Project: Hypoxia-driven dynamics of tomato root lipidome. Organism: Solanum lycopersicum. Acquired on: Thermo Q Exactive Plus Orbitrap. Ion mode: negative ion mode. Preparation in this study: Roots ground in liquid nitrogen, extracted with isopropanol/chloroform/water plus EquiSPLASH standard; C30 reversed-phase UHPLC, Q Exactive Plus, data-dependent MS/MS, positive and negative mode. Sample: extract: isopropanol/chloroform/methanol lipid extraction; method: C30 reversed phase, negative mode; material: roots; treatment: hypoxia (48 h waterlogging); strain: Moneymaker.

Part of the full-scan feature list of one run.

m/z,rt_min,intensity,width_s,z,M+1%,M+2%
144.9788,3.99,1.0e5,29,-,-,-
193.9306,3.99,9.8e4,32,-,-,-
132.9272,3.99,5.6e4,72,-,-,-
115.9155,4.01,1.6e5,21,-,-,-
115.9144,4.01,1.3e5,11,-,-,-
144.8648,4.01,1.1e5,9,-,-,-
466.1303,4.01,1.1e5,23,1,39,-
144.9172,4.01,9.0e4,14,-,-,-
150.8884,4.01,6.4e4,20,-,-,-
197.8072,4.04,1.3e5,11,-,-,-
132.8989,4.04,1.3e5,23,-,-,-
195.8102,4.04,8.6e4,14,-,-,-
137.8906,4.04,7.9e4,28,-,-,-
576.0926,4.04,5.9e4,19,-,-,-
321.8141,4.04,5.5e4,23,-,-,-
115.8781,4.07,1.5e5,14,1,16,-
116.8859,4.07,8.1e4,32,-,-,-
115.9404,4.07,7.9e4,28,-,-,-
132.9274,4.07,6.5e4,29,-,-,-
130.9277,4.09,4.3e5,14,-,-,-
116.0340,4.09,1.1e5,38,-,-,-
176.9123,4.09,5.8e4,17,-,-,-
434.3121,4.09,5.4e4,8,-,-,-
118.9255,4.12,3.5e5,335,-,-,-
135.8936,4.12,2.8e5,28,-,-,-
339.2329,4.12,2.5e5,13,1,24,-
119.9230,4.12,1.6e5,191,-,-,-
112.9977,4.12,7.0e4,14,-,-,-
199.8043,4.12,5.7e4,18,-,-,-
168.8352,4.12,5.1e4,36,-,-,-
100.9286,4.12,5.0e4,51,-,-,-
144.9160,4.15,1.2e5,23,-,-,-
159.0408,4.15,8.6e4,12,-,-,-
277.2173,4.15,6.9e4,17,-,-,-
112.9799,4.17,1.0e5,26,-,-,-
383.2229,4.17,6.1e4,12,-,-,-
144.9586,4.20,7.4e4,30,-,-,-
115.8789,4.22,1.7e5,29,-,-,-
144.8655,4.22,1.1e5,47,-,-,-
158.9799,4.22,1.0e5,25,-,-,-
158.9090,4.25,1.1e5,26,-,-,-
405.2223,4.27,1.8e5,20,1,30,-
115.9596,4.27,1.5e5,49,-,-,-
158.9813,4.27,1.3e5,26,-,-,-
158.9689,4.27,1.2e5,26,-,-,-
159.0384,4.27,1.1e5,13,-,-,-
112.9882,4.27,9.1e4,19,-,-,-
534.1506,4.27,7.6e4,22,1,53,-
377.1426,4.30,1.7e5,23,-,-,-
550.1451,4.30,1.5e5,22,1,52,-
116.9313,4.30,8.5e4,102,-,-,-
383.2592,4.30,6.4e4,15,-,-,-
112.9975,4.30,6.2e4,6,-,-,-
505.1475,4.30,6.2e4,22,-,-,-
130.9277,4.32,4.5e5,34,-,-,-
422.1403,4.32,3.0e5,23,1,32,-
115.9153,4.32,2.1e5,27,-,-,-
158.9675,4.32,1.6e5,26,-,-,-
112.9800,4.32,9.9e4,16,-,-,-
132.9169,4.32,5.8e4,39,-,-,-
144.9296,4.35,9.6e4,12,-,-,-
117.9238,4.37,2.4e5,169,-,-,-
116.9237,4.37,1.2e5,19,-,-,-
127.0388,4.37,7.8e4,33,-,-,-
327.1270,4.40,2.2e5,22,-,-,-
163.0390,4.40,5.0e4,65,-,-,-
112.9976,4.50,6.0e4,19,-,-,-
113.0231,4.54,1.6e5,24,-,-,-
144.9796,4.54,9.6e4,33,-,-,-
112.9459,4.61,6.7e4,15,-,-,-
737.3967,4.62,3.2e5,18,1,39,-
202.8566,4.62,6.3e4,59,-,-,-
372.1245,4.64,3.8e5,12,1,21,-
112.9800,4.64,8.2e4,17,-,-,-
206.8826,4.64,7.0e4,76,-,-,-
486.1019,4.64,5.2e4,7,-,-,-
148.9379,4.67,1.4e5,121,-,-,-
297.2435,4.74,8.4e4,39,-,-,-
112.9977,4.74,7.7e4,9,-,-,-
144.9280,4.77,1.2e5,27,-,-,-
335.9121,4.77,6.5e4,48,-,-,-
132.9273,4.77,6.0e4,31,-,-,-
415.8814,4.77,5.8e4,40,-,-,-
115.8793,4.80,1.4e5,21,-,-,-
201.8488,4.80,6.2e4,56,-,-,-
231.9313,4.82,4.5e5,6,-,-,-
131.9144,4.82,4.4e5,472,1,10,-
257.9084,4.82,3.7e5,50,-,-,-
190.9275,4.82,3.1e5,6,-,-,-
101.9400,4.82,2.7e5,88,-,-,-
190.9204,4.82,2.5e5,110,1,14,-
213.9180,4.82,1.5e5,37,-,-,-
146.9302,4.82,1.4e5,28,-,-,-
144.8659,4.82,1.1e5,30,-,-,-
418.8761,4.82,1.0e5,54,-,-,-
187.9258,4.82,9.8e4,102,-,-,-
371.8857,4.82,8.4e4,18,-,-,-
446.1402,4.82,8.1e4,20,-,-,-
119.9307,4.82,7.9e4,54,-,-,-
174.9253,4.82,7.7e4,40,-,-,-
116.8863,4.82,7.7e4,42,-,-,-
129.9351,4.82,6.5e4,20,-,-,-
241.9133,4.82,6.5e4,39,-,-,-
193.9317,4.82,6.4e4,7,-,-,-
165.8935,4.82,6.1e4,29,-,-,-
225.8970,4.82,5.0e4,27,-,-,-
159.8928,4.84,7.7e4,241,-,-,-
112.9977,4.84,7.7e4,11,-,-,-
130.9277,4.87,3.5e5,6,-,-,-
373.1876,4.87,1.7e5,26,-,-,-
144.9282,4.89,1.0e5,33,-,-,-
293.8697,4.91,1.6e5,50,-,-,-
179.8914,4.91,1.4e5,41,-,-,-
525.2795,4.91,7.7e4,11,1,43,-
215.8679,4.91,5.4e4,22,-,-,-
196.8538,4.91,5.0e4,33,-,-,-
568.3620,4.94,1.8e5,29,1,30,-
197.8072,4.94,1.5e5,11,-,-,-
115.9154,4.94,1.3e5,26,-,-,-
163.8963,4.94,1.2e5,32,-,-,-
195.8101,4.94,1.2e5,9,-,-,-
158.9106,4.94,5.0e4,19,-,-,-
207.8361,4.97,5.4e4,14,-,-,-
319.8169,4.99,8.3e4,11,-,-,-
205.8391,4.99,8.1e4,18,-,-,-
321.8141,4.99,7.7e4,12,-,-,-
170.8322,4.99,7.3e4,12,-,-,-
130.9277,5.02,3.3e5,9,-,-,-
277.8747,5.02,5.9e4,14,-,-,-
353.1427,5.02,5.5e4,25,-,-,-
100.9446,5.02,5.1e4,65,-,-,-
398.1400,5.05,8.2e4,17,-,-,-
115.9597,5.07,1.3e5,13,-,-,-
417.8757,5.10,2.7e5,54,-,-,-
115.9153,5.10,1.5e5,17,-,-,-
158.9686,5.10,5.9e4,19,-,-,-
480.3095,5.14,2.1e5,13,1,27,-
285.2436,5.16,9.4e4,25,-,-,-
214.9087,5.16,6.7e4,71,-,-,-
130.9277,5.18,3.8e5,14,-,-,-
144.9801,5.21,8.4e4,6,-,-,-
112.9976,5.21,6.5e4,8,-,-,-
159.9817,5.21,6.5e4,68,-,-,-
115.9153,5.23,1.6e5,14,-,-,-
144.8662,5.23,9.7e4,9,-,-,-
159.0652,5.25,2.1e5,65,-,-,-
130.0496,5.25,6.9e4,18,-,-,-
128.0339,5.25,5.8e4,20,-,-,-
197.8072,5.25,5.7e4,22,-,-,-
115.9158,5.28,1.5e5,10,-,-,-
144.9284,5.33,1.0e5,19,-,-,-
562.9733,5.33,5.9e4,30,-,-,-
158.9652,5.33,5.1e4,31,-,-,-
779.4072,5.36,3.4e5,11,1,47,-
159.0402,5.36,1.1e5,20,-,-,-
112.9976,5.36,5.9e4,19,-,-,-
893.3845,5.38,5.5e4,9,-,-,-
490.7859,5.43,7.5e4,74,-,-,-
342.2074,5.46,1.1e5,21,-,-,-
116.9237,5.46,1.0e5,55,-,-,-
159.0385,5.48,1.3e5,26,-,-,-
112.9807,5.48,1.3e5,20,-,-,-
591.2614,5.48,8.5e4,22,1,43,-
375.2752,5.51,1.3e5,11,1,25,-
349.2417,5.51,9.0e4,9,-,-,-
158.9832,5.51,7.3e4,24,-,-,-
158.9896,5.51,5.4e4,42,-,-,-
100.9245,5.54,4.6e5,6,-,-,-
158.9675,5.54,1.8e5,28,-,-,-
158.9813,5.54,1.6e5,69,-,-,-
115.8784,5.54,1.5e5,25,-,-,-
158.9086,5.54,1.4e5,13,-,-,-
112.9448,5.54,1.4e5,25,-,-,-
112.9883,5.54,1.3e5,66,-,-,-
158.9807,5.54,1.0e5,85,-,-,-
144.9275,5.54,8.8e4,20,-,-,-
547.3275,5.54,7.0e4,11,-,-,-
429.1943,5.54,6.6e4,22,-,-,-
428.1872,5.54,6.6e4,21,-,-,-
279.2329,5.56,2.6e5,19,1,16,-
538.1333,5.56,1.0e5,8,1,29,-
383.2593,5.56,8.6e4,22,1,36,-
116.9679,5.56,7.8e4,62,-,-,-
496.9732,5.56,7.3e4,20,-,-,-
260.9162,5.56,6.1e4,31,-,-,-
498.9699,5.56,6.0e4,20,-,-,-
491.7840,5.56,6.0e4,36,-,-,-
157.9834,5.56,5.9e4,22,-,-,-
437.2059,5.56,5.5e4,13,-,-,-
325.2383,5.59,1.1e5,14,-,-,-
408.1609,5.59,6.2e4,19,-,-,-
422.1615,5.59,5.3e4,11,-,-,-
132.9272,5.64,5.2e4,46,-,-,-
313.2386,5.67,1.5e5,27,1,22,-
116.8869,5.67,6.6e4,27,-,-,-
115.9152,5.70,1.5e5,45,-,-,-
386.1403,5.70,1.2e5,19,1,36,-
341.1425,5.70,1.2e5,19,-,-,-
145.0495,5.72,3.8e5,344,-,-,-
144.9166,5.72,1.1e5,81,-,-,-
